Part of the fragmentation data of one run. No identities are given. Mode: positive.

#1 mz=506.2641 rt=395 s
506.263; 100 | 504.250; 55 | 323.961; 9 | 504.157; 8 | 312.731; 7 | 266.164; 7 | 422.239; 7 | 355.673; 6 | 203.135; 6 | 328.842; 6

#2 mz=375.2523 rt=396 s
375.251; 100 | 355.671; 22 | 356.170; 7 | 195.122; 2 | 262.905; 1 | 276.084; 1 | 365.031; 1 | 215.038; 1 | 233.125; 1 | 241.090; 1

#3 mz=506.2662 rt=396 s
506.264; 100 | 504.243; 12 | 171.062; 7 | 356.679; 7 | 447.098; 7 | 191.038; 7 | 408.329; 7 | 432.862; 7 | 273.185; 6 | 317.181; 6

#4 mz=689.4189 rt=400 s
482.214; 100 | 595.298; 48 | 577.285; 20 | 345.170; 13 | 480.245; 11 | 228.101; 10 | 672.382; 9 | 268.094; 7 | 385.165; 7 | 381.180; 6

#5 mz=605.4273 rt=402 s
605.421; 100 | 496.725; 11 | 392.317; 11 | 160.986; 11 | 422.964; 10 | 485.395; 9 | 546.891; 9 | 389.024; 9 | 465.802; 9 | 603.208; 9

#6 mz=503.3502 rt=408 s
503.344; 100 | 288.922; 6 | 476.356; 4 | 490.825; 4 | 367.289; 4 | 171.061; 3 | 301.130; 3 | 355.672; 3 | 161.014; 3 | 211.089; 3

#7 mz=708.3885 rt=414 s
708.385; 100 | 482.210; 23 | 577.262; 11 | 268.096; 8 | 483.213; 8 | 496.227; 7 | 596.314; 7 | 215.169; 6 | 343.950; 6 | 495.297; 6

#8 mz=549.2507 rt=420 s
549.246; 100 | 534.219; 14 | 294.251; 14 | 355.269; 13 | 517.206; 11 | 503.229; 11 | 263.118; 9 | 333.278; 9 | 233.231; 9 | 483.926; 8

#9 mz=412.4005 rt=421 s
394.337; 100 | 340.192; 74 | 410.878; 70 | 287.979; 67 | 201.098; 61 | 165.124; 59 | 268.175; 57 | 312.878; 54 | 409.290; 54 | 390.878; 53

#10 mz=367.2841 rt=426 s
367.283; 100 | 328.926; 2 | 365.158; 2 | 347.700; 2 | 179.144; 2 | 335.244; 2 | 347.140; 2 | 345.921; 1 | 134.984; 1 | 364.676; 1

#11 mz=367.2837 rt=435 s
367.280; 100 | 152.063; 5 | 312.748; 4 | 306.894; 4 | 267.146; 4 | 365.129; 4 | 145.053; 4 | 154.822; 4 | 302.877; 4 | 220.858; 4

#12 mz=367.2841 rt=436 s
367.283; 100 | 142.958; 5 | 273.148; 4 | 322.013; 3 | 356.923; 3 | 248.128; 3 | 350.303; 3 | 270.324; 3 | 323.200; 3 | 302.246; 3

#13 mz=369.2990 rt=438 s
369.298; 100 | 367.283; 58 | 256.133; 4 | 293.999; 3 | 167.025; 3 | 347.132; 3 | 222.022; 3 | 338.022; 3 | 345.221; 3 | 243.037; 3

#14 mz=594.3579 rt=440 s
594.354; 100 | 492.278; 16 | 173.158; 9 | 212.143; 7 | 294.221; 7 | 257.118; 7 | 205.120; 7 | 527.727; 7 | 281.064; 7 | 517.259; 7

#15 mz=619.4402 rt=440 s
619.441; 100 | 143.070; 10 | 337.266; 9 | 360.751; 8 | 556.775; 8 | 538.970; 8 | 305.240; 8 | 218.916; 7 | 422.281; 7 | 476.917; 7

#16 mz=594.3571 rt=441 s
594.353; 100 | 492.285; 5 | 493.290; 3 | 592.368; 2 | 355.277; 2 | 494.284; 2 | 495.286; 2 | 540.237; 2 | 564.816; 2 | 450.902; 2

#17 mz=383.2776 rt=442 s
383.278; 100 | 288.926; 14 | 381.291; 10 | 303.250; 10 | 352.688; 10 | 239.150; 10 | 335.193; 10 | 380.282; 10 | 336.323; 9 | 347.085; 9

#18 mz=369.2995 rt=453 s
369.298; 100 | 367.281; 11 | 289.146; 2 | 195.941; 1 | 75.939; 1 | 277.710; 1 | 273.150; 1 | 316.214; 1 | 352.325; 1 | 367.234; 1

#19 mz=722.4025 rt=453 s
623.365; 100 | 510.247; 88 | 511.253; 72 | 319.235; 65 | 514.714; 60 | 606.337; 58 | 623.328; 58 | 628.701; 57 | 629.969; 55 | 187.073; 54

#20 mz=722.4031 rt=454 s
722.398; 100 | 605.308; 8 | 510.250; 7 | 355.282; 6 | 225.149; 5 | 392.305; 5 | 480.261; 5 | 664.812; 5 | 511.553; 5 | 616.731; 4

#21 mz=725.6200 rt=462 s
374.303; 100 | 375.306; 26 | 722.393; 10 | 376.312; 5 | 722.472; 5 | 723.397; 4 | 686.203; 4 | 622.092; 3 | 377.298; 3 | 361.182; 3

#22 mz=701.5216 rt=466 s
701.518; 100 | 374.300; 11 | 449.429; 10 | 161.098; 8 | 698.495; 8 | 668.960; 8 | 108.891; 7 | 430.918; 7 | 593.753; 7 | 226.951; 7

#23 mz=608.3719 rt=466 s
608.369; 100 | 506.302; 29 | 226.952; 18 | 350.264; 17 | 223.142; 13 | 535.391; 13 | 351.281; 12 | 173.995; 12 | 221.125; 12 | 552.753; 12

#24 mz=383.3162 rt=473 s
383.313; 100 | 381.299; 75 | 258.154; 14 | 299.155; 11 | 340.210; 11 | 268.228; 10 | 361.734; 8 | 284.340; 8 | 297.309; 8 | 289.112; 7

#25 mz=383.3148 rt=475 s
383.312; 100 | 381.299; 34 | 368.316; 8 | 165.162; 6 | 333.286; 6 | 223.207; 6 | 318.928; 6 | 175.089; 6 | 273.201; 6 | 324.325; 6

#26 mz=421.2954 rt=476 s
421.290; 100 | 195.124; 18 | 405.357; 14 | 220.935; 11 | 350.897; 10 | 133.087; 10 | 379.987; 8 | 395.386; 8 | 288.921; 8 | 361.193; 7

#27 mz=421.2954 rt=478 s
421.295; 100 | 288.920; 17 | 308.910; 9 | 177.112; 8 | 195.122; 7 | 220.940; 7 | 328.673; 7 | 405.354; 7 | 414.465; 7 | 351.295; 6

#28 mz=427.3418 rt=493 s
427.338; 100 | 226.950; 11 | 239.177; 7 | 288.922; 6 | 393.296; 6 | 411.322; 5 | 409.350; 5 | 310.114; 5 | 158.962; 4 | 366.412; 4

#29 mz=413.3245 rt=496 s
413.323; 100 | 304.261; 24 | 140.960; 11 | 252.069; 10 | 334.923; 9 | 202.107; 9 | 371.166; 9 | 179.083; 8 | 394.721; 8 | 349.267; 7

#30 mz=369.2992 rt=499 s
369.296; 100 | 335.170; 3 | 360.123; 3 | 325.135; 3 | 354.982; 3 | 97.054; 3 | 367.297; 3 | 291.200; 2 | 279.148; 2 | 325.296; 2

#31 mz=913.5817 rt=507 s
553.253; 100 | 554.258; 49 | 383.313; 19 | 555.265; 14 | 556.265; 10 | 792.828; 10 | 668.321; 10 | 117.070; 9 | 277.975; 9 | 460.837; 9

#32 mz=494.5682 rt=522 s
494.563; 100 | 226.951; 15 | 288.918; 10 | 491.416; 5 | 453.861; 4 | 109.099; 4 | 484.553; 4 | 453.776; 4 | 477.386; 4 | 485.824; 4

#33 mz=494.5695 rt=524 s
494.566; 100 | 288.918; 13 | 226.952; 11 | 344.756; 5 | 362.919; 5 | 432.999; 4 | 289.923; 4 | 254.140; 4 | 353.873; 4 | 279.128; 3

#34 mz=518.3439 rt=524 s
515.377; 100 | 516.393; 97 | 518.345; 70 | 444.467; 65 | 372.380; 55 | 504.684; 52 | 383.271; 50 | 257.041; 45 | 244.959; 43 | 291.931; 41

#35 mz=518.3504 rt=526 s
515.387; 100 | 383.789; 35 | 458.827; 34 | 192.996; 33 | 386.018; 33 | 515.165; 32 | 482.951; 31 | 158.960; 30 | 497.502; 29 | 450.458; 28

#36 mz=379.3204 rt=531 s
379.317; 100 | 313.203; 25 | 331.213; 15 | 377.295; 13 | 377.335; 12 | 295.193; 11 | 283.903; 10 | 370.990; 10 | 92.000; 10 | 327.788; 10

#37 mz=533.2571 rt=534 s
533.256; 100 | 531.437; 17 | 515.245; 15 | 516.244; 11 | 531.294; 6 | 500.218; 6 | 459.252; 5 | 531.236; 5 | 477.238; 5 | 498.910; 5

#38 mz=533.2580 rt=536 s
533.255; 100 | 515.240; 36 | 516.244; 19 | 500.214; 16 | 461.233; 13 | 517.259; 13 | 501.224; 12 | 485.391; 10 | 531.389; 10 | 518.234; 9

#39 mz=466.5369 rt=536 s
466.534; 100 | 457.809; 7 | 319.230; 6 | 290.936; 6 | 430.299; 6 | 242.284; 6 | 412.931; 6 | 449.234; 6 | 358.324; 6 | 446.156; 6

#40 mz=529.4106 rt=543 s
529.407; 100 | 397.328; 13 | 481.276; 10 | 165.060; 6 | 498.128; 6 | 466.387; 5 | 219.895; 5 | 339.271; 5 | 481.190; 5 | 417.900; 5

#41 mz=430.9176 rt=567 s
226.950; 100 | 158.963; 21 | 429.325; 14 | 428.343; 11 | 275.277; 10 | 390.135; 9 | 278.882; 7 | 419.279; 7 | 321.163; 7 | 228.951; 6

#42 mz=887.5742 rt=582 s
887.568; 100 | 226.950; 20 | 828.547; 12 | 885.073; 12 | 362.924; 11 | 821.755; 11 | 885.048; 11 | 487.322; 10 | 522.584; 10 | 683.036; 10

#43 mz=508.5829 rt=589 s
508.578; 100 | 284.327; 11 | 505.354; 11 | 397.902; 9 | 285.317; 8 | 257.119; 8 | 242.280; 8 | 292.183; 8 | 481.264; 8 | 373.210; 7

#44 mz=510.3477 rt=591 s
508.577; 100 | 510.341; 86 | 237.745; 12 | 226.948; 11 | 256.308; 10 | 506.411; 10 | 284.309; 10 | 395.425; 9 | 232.125; 9 | 239.137; 9

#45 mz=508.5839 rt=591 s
508.578; 100 | 443.976; 13 | 268.305; 10 | 226.949; 10 | 257.261; 10 | 392.900; 10 | 505.309; 9 | 270.324; 9 | 244.140; 9 | 496.529; 9

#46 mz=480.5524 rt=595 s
480.547; 100 | 413.700; 10 | 374.204; 8 | 289.190; 7 | 367.798; 7 | 242.926; 7 | 400.233; 6 | 408.764; 6 | 477.387; 6 | 311.950; 6

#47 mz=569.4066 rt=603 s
569.403; 100 | 362.927; 12 | 430.913; 11 | 226.950; 11 | 294.937; 6 | 227.958; 3 | 158.965; 3 | 243.181; 2 | 173.151; 2 | 566.595; 2

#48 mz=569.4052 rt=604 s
569.399; 100 | 226.951; 35 | 430.910; 14 | 362.924; 12 | 294.941; 6 | 440.251; 6 | 117.066; 5 | 272.188; 5 | 566.405; 5 | 411.297; 5

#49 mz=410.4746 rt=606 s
410.471; 100 | 301.139; 44 | 189.014; 18 | 149.928; 17 | 381.317; 17 | 214.250; 17 | 158.958; 16 | 257.814; 16 | 374.808; 16 | 168.996; 15

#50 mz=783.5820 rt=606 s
393.297; 100 | 413.264; 56 | 394.302; 31 | 414.273; 15 | 395.301; 12 | 301.135; 12 | 430.906; 6 | 396.302; 4 | 415.269; 4 | 781.638; 4

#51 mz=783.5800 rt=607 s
393.298; 100 | 413.267; 46 | 394.300; 22 | 414.270; 15 | 301.142; 12 | 395.298; 5 | 311.262; 5 | 225.189; 4 | 303.148; 4 | 779.537; 4

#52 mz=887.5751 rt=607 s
495.301; 100 | 887.573; 77 | 494.566; 42 | 495.567; 35 | 496.302; 29 | 413.265; 18 | 226.953; 14 | 496.571; 13 | 885.573; 13 | 609.260; 10

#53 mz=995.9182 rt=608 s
522.595; 100 | 523.601; 37 | 226.949; 14 | 382.870; 8 | 525.405; 8 | 489.249; 8 | 524.595; 8 | 525.630; 8 | 861.046; 7 | 975.544; 7

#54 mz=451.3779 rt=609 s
451.374; 100 | 413.270; 21 | 414.284; 10 | 290.941; 7 | 449.162; 7 | 381.445; 6 | 319.180; 6 | 449.356; 6 | 413.339; 6 | 323.225; 5

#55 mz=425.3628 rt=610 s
425.359; 100 | 360.329; 6 | 288.919; 4 | 162.934; 4 | 244.731; 4 | 394.341; 4 | 235.003; 4 | 328.885; 4 | 389.019; 4 | 357.785; 4

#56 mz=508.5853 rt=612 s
226.948; 100 | 475.274; 69 | 238.897; 65 | 271.313; 65 | 285.333; 63 | 356.096; 59 | 412.157; 58 | 413.267; 58 | 439.147; 58 | 506.303; 58

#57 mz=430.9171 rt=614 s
226.952; 100 | 158.964; 16 | 109.102; 10 | 227.952; 9 | 294.938; 8 | 362.928; 6 | 252.878; 5 | 429.262; 5 | 429.324; 4 | 388.863; 4

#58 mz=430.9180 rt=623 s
226.952; 100 | 158.965; 14 | 429.296; 10 | 227.958; 7 | 362.928; 7 | 320.872; 6 | 294.943; 5 | 429.325; 5 | 228.965; 5 | 388.853; 4

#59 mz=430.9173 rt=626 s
226.952; 100 | 158.964; 16 | 362.929; 11 | 428.318; 8 | 227.954; 8 | 294.944; 8 | 320.865; 7 | 58.914; 4 | 252.877; 4 | 114.114; 4

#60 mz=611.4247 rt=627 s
611.423; 100 | 243.945; 13 | 566.881; 9 | 609.080; 8 | 473.849; 8 | 278.142; 7 | 303.265; 7 | 175.962; 7 | 282.320; 7 | 590.504; 7

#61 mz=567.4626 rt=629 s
567.463; 100 | 362.929; 82 | 226.951; 61 | 430.915; 37 | 294.942; 24 | 498.906; 14 | 158.964; 14 | 205.041; 7 | 227.956; 7 | 113.059; 6

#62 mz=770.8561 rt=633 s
226.951; 100 | 158.964; 51 | 430.913; 35 | 498.904; 28 | 566.891; 20 | 431.908; 16 | 243.938; 12 | 362.928; 11 | 228.978; 11 | 268.743; 11

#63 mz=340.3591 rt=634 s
340.357; 100 | 338.342; 18 | 240.235; 7 | 321.311; 7 | 338.381; 6 | 303.298; 4 | 322.316; 4 | 151.148; 4 | 198.196; 4 | 217.103; 3

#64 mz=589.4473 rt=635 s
589.443; 100 | 587.550; 44 | 184.886; 23 | 587.412; 22 | 226.950; 21 | 587.644; 18 | 388.858; 17 | 456.839; 16 | 524.823; 15 | 314.282; 12

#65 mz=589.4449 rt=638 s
589.441; 100 | 587.546; 32 | 226.953; 21 | 388.843; 20 | 554.354; 16 | 456.839; 14 | 556.346; 13 | 320.865; 13 | 587.412; 13 | 184.887; 12

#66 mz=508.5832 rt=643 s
508.579; 100 | 226.953; 8 | 368.810; 7 | 306.883; 7 | 282.320; 6 | 198.790; 5 | 262.863; 5 | 372.169; 5 | 429.337; 5 | 457.839; 5

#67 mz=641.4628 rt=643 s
641.458; 100 | 158.960; 10 | 469.315; 9 | 184.889; 8 | 347.129; 8 | 633.912; 7 | 162.945; 7 | 375.695; 7 | 639.421; 7 | 272.255; 7

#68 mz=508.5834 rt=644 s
508.582; 100 | 306.896; 5 | 226.950; 5 | 506.533; 3 | 506.573; 3 | 256.298; 3 | 254.280; 3 | 376.893; 3 | 439.152; 2 | 371.165; 2

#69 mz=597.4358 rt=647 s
597.433; 100 | 226.952; 36 | 294.935; 14 | 158.966; 13 | 430.911; 12 | 506.560; 10 | 398.288; 9 | 277.064; 8 | 173.132; 8 | 340.366; 7

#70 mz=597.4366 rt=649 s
597.431; 100 | 226.950; 15 | 362.924; 8 | 430.924; 7 | 243.177; 6 | 346.799; 6 | 445.365; 6 | 320.857; 5 | 594.495; 5 | 393.050; 5

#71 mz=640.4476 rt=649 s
640.443; 100 | 226.952; 11 | 611.434; 5 | 158.966; 5 | 228.956; 5 | 343.962; 5 | 637.963; 5 | 390.851; 5 | 135.115; 5 | 221.181; 5

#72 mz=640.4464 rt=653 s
640.445; 100 | 226.951; 26 | 638.483; 19 | 507.139; 10 | 228.947; 9 | 330.745; 9 | 440.951; 9 | 364.937; 8 | 119.080; 8 | 637.995; 7

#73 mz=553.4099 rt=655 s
553.409; 100 | 550.633; 5 | 551.629; 3 | 551.438; 3 | 550.542; 2 | 362.926; 2 | 312.326; 2 | 216.926; 2 | 272.962; 2 | 129.994; 2

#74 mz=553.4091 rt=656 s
553.405; 100 | 550.597; 13 | 254.288; 12 | 551.628; 8 | 488.847; 8 | 550.616; 7 | 230.927; 6 | 550.868; 5 | 468.879; 5 | 317.731; 5

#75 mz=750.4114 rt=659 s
709.380; 100 | 711.379; 61 | 710.388; 50 | 712.395; 32 | 226.951; 27 | 709.436; 21 | 746.829; 16 | 298.848; 14 | 226.987; 14 | 713.376; 13

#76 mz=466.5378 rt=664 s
466.533; 100 | 226.945; 11 | 227.954; 6 | 158.962; 6 | 464.287; 6 | 464.512; 6 | 165.121; 6 | 140.104; 5 | 368.281; 5 | 395.167; 5

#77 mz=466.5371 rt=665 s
466.533; 100 | 226.953; 16 | 394.365; 13 | 242.926; 9 | 460.154; 9 | 342.340; 8 | 398.860; 8 | 400.806; 8 | 424.993; 7 | 463.760; 7

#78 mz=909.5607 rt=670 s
226.951; 100 | 905.573; 39 | 158.963; 32 | 909.567; 28 | 362.925; 28 | 634.884; 22 | 295.935; 19 | 637.285; 19 | 702.855; 19 | 521.250; 18

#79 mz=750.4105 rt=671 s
709.382; 100 | 711.383; 50 | 710.384; 38 | 712.383; 16 | 693.342; 5 | 713.388; 4 | 695.353; 3

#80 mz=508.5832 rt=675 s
508.578; 100 | 256.262; 12 | 490.454; 5 | 506.525; 4 | 448.850; 4 | 158.960; 4 | 158.988; 3 | 256.300; 3 | 371.164; 3 | 475.802; 3

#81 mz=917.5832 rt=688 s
517.256; 100 | 518.258; 50 | 917.573; 29 | 226.950; 26 | 430.910; 19 | 158.960; 18 | 320.862; 16 | 516.254; 13 | 551.260; 13 | 538.260; 12

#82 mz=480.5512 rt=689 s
480.544; 100 | 403.404; 8 | 282.919; 8 | 310.335; 7 | 333.849; 7 | 477.483; 7 | 352.834; 7 | 359.972; 6 | 228.237; 6 | 447.065; 5

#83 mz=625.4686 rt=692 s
226.950; 100 | 311.292; 96 | 340.348; 79 | 312.298; 66 | 521.783; 59 | 283.310; 51 | 623.514; 51 | 557.480; 47 | 418.349; 44 | 622.860; 41

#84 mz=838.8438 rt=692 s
226.948; 100 | 430.910; 48 | 702.854; 39 | 362.918; 29 | 566.879; 27 | 634.866; 16 | 770.841; 16 | 498.894; 14 | 158.960; 14 | 635.855; 12

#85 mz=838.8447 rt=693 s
226.949; 100 | 566.884; 19 | 702.848; 18 | 158.962; 13 | 634.872; 13 | 498.901; 8 | 430.908; 8 | 362.920; 7 | 770.837; 7 | 486.987; 5

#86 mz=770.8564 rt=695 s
226.953; 100 | 566.888; 39 | 498.901; 39 | 430.913; 29 | 158.965; 28 | 634.868; 21 | 362.923; 15 | 294.944; 15 | 770.867; 12 | 227.953; 11

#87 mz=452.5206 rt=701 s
452.518; 100 | 158.965; 9 | 413.279; 8 | 320.850; 7 | 226.952; 6 | 260.035; 6 | 135.052; 5 | 388.935; 5 | 242.276; 5 | 197.133; 5

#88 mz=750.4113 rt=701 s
709.381; 100 | 711.373; 52 | 710.385; 35 | 712.387; 34 | 226.948; 18 | 430.910; 16 | 616.525; 14 | 747.846; 12 | 227.951; 10 | 693.356; 10

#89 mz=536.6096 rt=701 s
536.610; 100 | 534.561; 17 | 136.027; 11 | 534.361; 11 | 332.960; 10 | 451.550; 10 | 254.868; 9 | 533.248; 9 | 533.354; 9 | 159.124; 9

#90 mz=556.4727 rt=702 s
556.470; 100 | 226.950; 10 | 508.535; 10 | 553.389; 9 | 554.382; 9 | 554.588; 8 | 509.546; 7 | 553.883; 5 | 294.937; 4 | 516.505; 4

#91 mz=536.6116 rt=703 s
260.234; 100 | 534.597; 85 | 534.484; 84 | 534.350; 82 | 265.810; 78 | 517.475; 78 | 310.331; 70 | 516.471; 70 | 447.393; 65 | 278.238; 64

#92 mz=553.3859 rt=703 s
550.622; 100 | 553.387; 77 | 551.627; 45 | 357.853; 34 | 252.983; 34 | 278.285; 32 | 283.308; 30 | 420.876; 30 | 317.916; 29 | 352.792; 29

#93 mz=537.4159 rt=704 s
537.413; 100 | 492.555; 3 | 362.926; 3 | 260.231; 2 | 516.479; 2 | 517.483; 2 | 200.953; 2 | 268.959; 2 | 489.803; 2 | 352.321; 2

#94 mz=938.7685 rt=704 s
226.951; 100 | 694.299; 28 | 936.557; 25 | 504.247; 22 | 362.933; 20 | 934.577; 19 | 693.298; 18 | 838.830; 15 | 503.247; 14 | 935.556; 13

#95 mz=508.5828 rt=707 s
508.583; 100 | 506.529; 15 | 250.256; 14 | 505.537; 11 | 469.799; 9 | 371.176; 8 | 218.917; 7 | 264.268; 7 | 498.472; 6 | 326.344; 6

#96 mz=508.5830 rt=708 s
508.579; 100 | 492.473; 10 | 284.333; 9 | 485.233; 8 | 439.405; 8 | 455.491; 7 | 477.282; 7 | 396.424; 7 | 270.310; 6 | 370.034; 6

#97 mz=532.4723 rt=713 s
532.471; 100 | 226.953; 29 | 530.530; 14 | 430.904; 7 | 391.257; 6 | 530.377; 5 | 313.855; 5 | 227.960; 5 | 266.282; 4 | 332.927; 4

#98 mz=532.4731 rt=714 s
227.005; 100 | 530.653; 40 | 159.004; 29 | 529.501; 25 | 121.131; 24 | 295.153; 22 | 211.192; 20 | 434.978; 20 | 261.163; 18 | 517.601; 18

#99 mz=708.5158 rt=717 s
663.774; 100 | 495.506; 82 | 551.592; 69 | 496.509; 58 | 664.780; 49 | 552.601; 41 | 439.413; 34 | 607.684; 25 | 497.513; 21 | 608.685; 21

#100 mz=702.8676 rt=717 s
227.060; 100 | 431.121; 78 | 499.143; 47 | 363.101; 36 | 159.038; 34 | 567.154; 27 | 495.497; 23 | 551.598; 18 | 228.061; 12 | 432.119; 12

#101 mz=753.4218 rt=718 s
685.766; 100 | 686.767; 48 | 710.728; 38 | 687.769; 33 | 709.725; 28 | 711.717; 26 | 751.904; 16 | 712.725; 13 | 713.724; 12 | 227.064; 9

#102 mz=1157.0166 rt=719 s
494.683; 100 | 495.688; 34 | 499.024; 22 | 227.004; 21 | 431.022; 18 | 496.693; 17 | 839.050; 8 | 531.589; 6 | 661.211; 6 | 338.998; 6

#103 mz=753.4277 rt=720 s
685.434; 100 | 686.444; 52 | 753.434; 27 | 709.375; 19 | 711.379; 16 | 226.954; 12 | 687.444; 10 | 710.379; 9 | 749.503; 8 | 751.555; 7

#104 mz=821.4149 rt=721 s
685.436; 100 | 686.436; 43 | 161.106; 17 | 162.112; 15 | 226.950; 14 | 731.845; 10 | 488.853; 10 | 158.196; 9 | 289.228; 9 | 430.919; 9

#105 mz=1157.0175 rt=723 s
494.681; 100 | 495.686; 34 | 363.019; 19 | 496.688; 18 | 227.002; 15 | 685.589; 10 | 499.014; 7 | 686.619; 6 | 1127.182; 6 | 363.299; 6

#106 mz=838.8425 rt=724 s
227.060; 100 | 567.156; 40 | 363.100; 37 | 703.195; 31 | 431.114; 21 | 295.074; 17 | 175.204; 16 | 499.134; 15 | 228.061; 14 | 159.033; 14

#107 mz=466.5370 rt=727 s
227.063; 100 | 374.900; 72 | 464.713; 67 | 353.149; 49 | 363.103; 47 | 395.941; 47 | 464.752; 46 | 447.756; 42 | 463.525; 42 | 159.044; 41

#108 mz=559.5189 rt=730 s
559.519; 100 | 226.949; 40 | 502.888; 14 | 216.920; 12 | 297.178; 12 | 352.896; 10 | 160.964; 10 | 269.271; 10 | 557.511; 9 | 282.273; 9

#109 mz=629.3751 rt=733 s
227.006; 100 | 363.009; 85 | 159.002; 35 | 431.014; 30 | 567.033; 29 | 609.552; 29 | 627.764; 29 | 558.907; 24 | 559.655; 23 | 573.202; 22

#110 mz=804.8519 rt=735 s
146.116; 100 | 226.952; 54 | 634.868; 27 | 566.883; 24 | 362.921; 21 | 294.939; 10 | 138.116; 9 | 735.468; 9 | 82.113; 9 | 498.900; 9

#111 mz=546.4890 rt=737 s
546.481; 100 | 544.539; 12 | 270.273; 8 | 243.950; 8 | 543.468; 8 | 343.152; 7 | 158.961; 7 | 544.392; 7 | 253.872; 7 | 530.500; 7

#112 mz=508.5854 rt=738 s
508.579; 100 | 371.166; 9 | 506.534; 8 | 506.569; 7 | 158.957; 6 | 439.160; 6 | 501.874; 6 | 499.509; 6 | 238.949; 5 | 254.294; 5

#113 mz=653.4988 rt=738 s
653.491; 100 | 226.950; 14 | 447.903; 7 | 95.084; 6 | 651.729; 5 | 650.386; 5 | 650.644; 5 | 293.251; 5 | 456.514; 5 | 650.524; 5

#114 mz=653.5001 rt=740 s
653.493; 100 | 226.949; 10 | 650.627; 10 | 311.286; 8 | 394.243; 7 | 555.358; 6 | 158.965; 6 | 426.299; 6 | 107.960; 6 | 494.560; 6

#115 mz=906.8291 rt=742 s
226.951; 100 | 634.871; 49 | 362.929; 46 | 904.565; 45 | 770.853; 45 | 576.264; 44 | 631.250; 42 | 903.557; 41 | 702.858; 34 | 430.908; 33

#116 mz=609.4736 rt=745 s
609.468; 100 | 606.655; 10 | 282.315; 9 | 404.920; 7 | 556.102; 5 | 257.309; 5 | 261.122; 5 | 226.947; 4 | 289.196; 4 | 132.967; 4

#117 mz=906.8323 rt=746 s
226.950; 100 | 903.562; 44 | 631.247; 42 | 575.265; 41 | 362.925; 31 | 702.860; 28 | 904.563; 26 | 770.854; 21 | 661.296; 19 | 634.878; 18

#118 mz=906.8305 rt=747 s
226.951; 100 | 770.854; 53 | 903.560; 51 | 904.569; 38 | 634.875; 35 | 702.863; 34 | 661.304; 28 | 430.915; 26 | 158.962; 24 | 362.928; 23

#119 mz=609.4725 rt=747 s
609.466; 100 | 606.659; 14 | 607.643; 10 | 606.384; 9 | 520.581; 8 | 536.544; 8 | 336.954; 8 | 538.588; 7 | 284.289; 7 | 158.965; 7

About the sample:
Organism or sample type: Cyanobacteria
Acquired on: maXis
Preparation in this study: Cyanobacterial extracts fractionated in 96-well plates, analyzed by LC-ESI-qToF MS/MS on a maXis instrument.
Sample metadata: method: LC-ESI-qToF MS/MS, maXis
Dataset: Cyanobacteria
